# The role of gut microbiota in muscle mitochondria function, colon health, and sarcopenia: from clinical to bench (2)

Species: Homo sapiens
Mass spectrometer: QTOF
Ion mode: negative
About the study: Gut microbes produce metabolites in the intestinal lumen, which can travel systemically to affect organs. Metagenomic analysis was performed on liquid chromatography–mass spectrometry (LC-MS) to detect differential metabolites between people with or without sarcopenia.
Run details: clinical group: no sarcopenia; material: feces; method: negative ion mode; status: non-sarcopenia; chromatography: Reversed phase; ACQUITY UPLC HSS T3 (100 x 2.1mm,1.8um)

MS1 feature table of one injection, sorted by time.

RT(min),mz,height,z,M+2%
4.25,218.006,3.0e2,-,-
4.25,211.946,2.6e2,-,-
4.26,209.081,5.5e2,-,-
4.26,259.049,5.1e2,-,-
4.27,271.191,9.4e2,-,-
4.27,183.064,3.5e2,-,-
4.27,293.900,3.1e2,-,-
4.28,149.009,5.4e2,-,-
4.28,119.037,3.5e2,-,-
4.29,313.950,6.4e2,-,-
4.29,378.119,5.3e2,-,-
4.30,516.243,1.0e3,-,-
4.30,513.269,9.8e2,-,-
4.30,317.139,9.6e2,-,-
4.30,489.225,8.8e2,-,-
4.30,491.222,4.2e2,-,-
4.30,201.025,4.6e2,-,-
4.30,367.894,4.5e2,-,-
4.30,369.891,3.0e2,-,-
4.31,186.113,9.1e2,-,-
4.32,288.014,4.3e2,-,-
4.32,635.305,3.0e2,-,-
4.33,120.075,7.8e2,-,-
4.33,244.033,6.7e2,-,-
4.33,327.909,4.8e2,-,-
4.33,325.912,3.9e2,-,-
4.34,268.953,2.5e2,-,-
4.35,173.013,4.6e2,-,-
4.35,173.118,3.8e2,-,-
4.35,1036.991,2.9e2,-,-
4.35,168.914,2.7e2,-,-
4.37,113.989,3.1e2,-,-
4.37,198.808,2.8e2,-,-
4.39,199.097,3.8e2,-,-
4.40,415.106,7.5e2,-,-
4.40,341.985,4.7e2,-,-
4.40,319.977,4.0e2,-,-
4.40,481.974,3.9e2,-,-
4.40,431.130,3.6e2,-,-
4.40,119.037,3.4e2,-,-
4.41,441.828,8.4e2,-,-
4.41,439.830,6.8e2,-,-
4.41,232.984,6.0e2,-,-
4.41,209.080,5.7e2,-,-
4.41,349.935,5.3e2,-,-
4.41,311.962,4.8e2,-,-
4.41,347.938,4.6e2,-,-
4.41,194.987,4.2e2,-,-
4.43,173.082,4.1e2,-,-
4.44,277.970,6.3e2,-,-
4.45,337.176,9.8e2,-,-
4.45,261.161,8.4e2,-,-
4.45,305.150,6.0e2,-,-
4.45,471.259,5.5e2,-,-
4.45,181.839,3.6e2,-,-
4.45,285.113,9.7e2,-,-
4.46,268.953,3.2e2,-,-
4.47,343.212,5.2e2,-,-
4.47,168.888,3.2e2,-,-
4.48,280.123,8.2e2,-,-
4.48,489.213,4.3e2,-,-
4.48,173.012,2.9e2,-,-
4.49,203.129,4.4e2,-,-
4.49,381.191,4.2e2,-,-
4.49,211.946,2.6e2,-,-
4.50,327.087,3.5e2,-,-
4.50,185.118,3.1e2,-,-
4.50,281.869,3.1e2,-,-
4.50,241.144,8.4e2,-,-
4.50,144.045,6.4e2,-,-
4.50,233.139,4.1e2,-,-
4.50,312.145,4.1e2,-,-
4.50,119.037,3.9e2,-,-
4.50,203.033,3.3e2,-,-
4.51,455.263,4.8e2,-,-
4.52,181.937,3.7e2,-,-
4.52,365.079,3.6e2,-,-
4.53,305.150,6.3e2,-,-
4.53,261.161,6.1e2,-,-
4.53,337.176,5.7e2,-,-
4.54,139.112,3.4e2,-,-
4.55,184.881,3.5e2,-,-
4.55,203.886,4.6e2,-,-
4.56,363.941,3.3e2,-,-
4.56,181.839,3.2e2,-,-
4.60,193.004,3.9e2,-,-
4.60,241.107,4.2e2,-,-
4.60,277.920,4.0e2,-,-
4.60,254.994,2.8e2,-,-
4.60,148.969,2.5e2,-,-
4.61,217.048,7.2e2,-,-
4.61,135.046,4.8e2,-,-
4.61,296.008,4.5e2,-,-
4.61,220.023,4.5e2,-,-
4.63,466.290,3.3e2,-,-
4.63,210.949,3.1e2,-,-
4.64,283.967,6.3e2,-,-
4.64,253.827,3.7e2,-,-
4.65,285.964,4.6e2,-,-
4.65,385.168,4.1e2,-,-
4.65,365.195,4.0e2,-,-
4.65,220.846,6.1e2,-,-
4.65,339.156,4.0e2,-,-
4.65,92.929,3.0e2,-,-
4.66,619.274,5.9e2,-,-
4.66,181.839,3.1e2,-,-
4.66,289.164,3.0e2,-,-
4.66,184.882,2.9e2,-,-
4.67,144.045,8.2e2,-,-
4.67,573.269,8.0e2,-,-
4.67,174.056,7.4e2,-,-
4.67,132.046,5.5e2,-,-
4.67,267.160,4.4e2,-,-
4.68,184.877,3.3e2,-,-
4.70,363.941,3.3e2,-,-
4.70,117.929,2.9e2,-,-
4.71,267.121,4.7e2,-,-
4.72,491.240,7.5e2,-,-
4.72,353.196,5.5e2,-,-
4.72,119.037,3.4e2,-,-
4.73,627.337,6.2e2,1,-
4.73,283.118,6.1e2,-,-
4.73,218.005,3.0e2,-,-
4.74,678.309,9.9e2,1,-
4.74,713.281,8.5e2,1,-
4.74,694.276,7.1e2,-,-
4.74,609.328,5.2e2,-,-
4.74,257.130,4.3e2,-,-
4.74,594.182,3.8e2,-,-
4.74,589.300,3.2e2,-,-
4.75,549.343,9.4e2,-,-
4.75,317.150,9.1e2,-,-
4.75,155.108,5.5e2,-,-
4.75,336.155,4.8e2,-,-
4.75,615.313,8.1e2,1,-
4.75,651.290,6.6e2,1,-
4.76,315.123,7.2e2,-,-
4.76,217.851,5.4e2,-,-
4.76,624.347,3.0e2,-,-
4.78,173.013,4.1e2,-,-
4.79,623.343,6.5e2,-,-
4.79,187.861,4.5e2,-,-
4.79,222.832,7.2e2,-,-
4.79,115.041,3.1e2,-,-
4.79,184.879,3.0e2,-,-
4.80,355.142,5.0e2,-,-
4.80,307.166,4.9e2,-,-
4.80,168.887,3.2e2,-,-
4.80,145.863,3.1e2,-,-
4.80,198.808,2.7e2,-,-
4.81,382.161,8.6e2,-,-
4.81,259.182,6.6e2,-,-
4.81,267.124,5.2e2,-,-
4.82,115.077,6.7e2,-,-
4.84,349.084,7.3e2,-,-
4.84,208.007,5.0e2,-,-
4.84,168.914,2.9e2,-,-
4.84,134.894,2.8e2,-,-
4.84,119.037,2.8e2,-,-
4.85,387.183,5.3e2,-,-
4.86,113.097,8.4e2,-,-
4.87,181.838,3.1e2,-,-
4.87,184.884,2.7e2,-,-
4.88,455.263,9.3e2,-,-
4.88,247.155,2.7e2,-,-
4.88,279.865,2.2e2,-,-
4.89,437.971,3.6e2,-,-
4.89,475.946,3.3e2,-,-
4.89,254.948,4.3e2,-,-
4.89,103.920,2.8e2,-,-
4.90,453.248,4.6e2,-,-
4.92,297.134,5.1e2,-,-
4.93,428.005,9.4e2,-,-
4.93,399.111,5.4e2,-,-
4.93,415.137,4.3e2,-,-
4.93,184.878,4.1e2,-,-
4.93,245.139,2.8e2,-,-
4.95,253.050,8.2e2,-,-
4.95,219.795,3.4e2,-,-
4.95,623.342,2.8e2,-,-
4.97,189.957,4.0e2,-,-
4.97,173.013,3.2e2,-,-
4.99,217.865,3.4e2,-,-
4.99,194.956,5.3e2,-,-
4.99,413.199,5.1e2,-,-
4.99,78.959,3.9e2,-,-
5.02,247.155,4.4e2,-,-
5.02,455.263,2.7e2,-,-
5.03,119.037,2.3e2,-,-
5.04,97.960,2.9e2,-,-
5.05,181.839,2.7e2,-,-
5.06,479.264,5.2e2,-,-
5.07,245.895,4.3e2,-,-
5.07,409.189,3.7e2,-,-
5.07,185.875,3.4e2,-,-
5.09,189.957,3.0e2,-,-
5.09,200.905,3.0e2,-,-
5.09,103.921,3.6e2,-,-
5.10,92.929,3.4e2,-,-
5.12,143.991,3.6e2,-,-
